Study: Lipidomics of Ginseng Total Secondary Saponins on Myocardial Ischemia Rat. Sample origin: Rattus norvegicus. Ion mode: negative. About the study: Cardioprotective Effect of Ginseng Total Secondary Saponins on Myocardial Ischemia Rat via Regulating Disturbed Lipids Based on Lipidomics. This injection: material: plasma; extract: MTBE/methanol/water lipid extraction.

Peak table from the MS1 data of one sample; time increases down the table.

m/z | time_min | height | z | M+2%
736.481 | 22.40 | 1.7e3 | - | -
717.478 | 22.44 | 1.8e3 | - | -
413.279 | 22.45 | 1.5e3 | - | -
855.582 | 22.47 | 1.3e3 | - | -
418.294 | 22.49 | 8.5e2 | - | -
966.663 | 22.54 | 1.6e3 | - | -
894.549 | 22.60 | 1.9e3 | - | -
713.459 | 22.60 | 1.5e3 | - | -
941.640 | 22.62 | 2.1e3 | - | -
747.566 | 22.64 | 2.3e3 | - | -
829.583 | 22.64 | 1.0e3 | - | -
859.692 | 22.69 | 1.8e3 | - | -
847.586 | 22.71 | 1.2e3 | - | -
717.478 | 22.73 | 1.8e3 | - | -
804.578 | 22.74 | 2.3e3 | - | -
878.593 | 22.74 | 1.7e3 | - | -
713.455 | 22.84 | 1.4e3 | - | -
714.458 | 22.84 | 1.1e3 | - | -
725.510 | 22.85 | 2.2e3 | - | -
805.582 | 22.87 | 1.3e3 | - | -
790.582 | 22.89 | 1.2e3 | - | -
855.581 | 22.93 | 1.8e3 | - | -
713.457 | 22.96 | 2.0e3 | - | -
717.478 | 22.98 | 1.9e3 | - | -
610.420 | 22.98 | 1.7e3 | - | -
898.581 | 22.98 | 1.7e3 | - | -
894.549 | 23.00 | 2.1e3 | - | -
828.581 | 23.04 | 1.3e3 | - | -
851.564 | 23.20 | 1.6e3 | - | -
791.491 | 23.26 | 1.6e3 | - | -
713.453 | 23.27 | 1.2e3 | - | -
805.410 | 23.29 | 1.7e3 | - | -
898.581 | 23.47 | 2.1e3 | - | -
836.565 | 23.51 | 9.1e2 | - | -
678.502 | 23.55 | 1.8e3 | - | -
413.279 | 23.55 | 1.4e3 | - | -
828.581 | 23.56 | 1.3e3 | - | -
886.555 | 23.56 | 1.0e3 | - | -
601.394 | 23.60 | 2.0e3 | - | -
820.566 | 23.67 | 1.6e3 | - | -
713.440 | 23.73 | 7.9e2 | - | -
856.600 | 23.78 | 1.5e3 | - | -
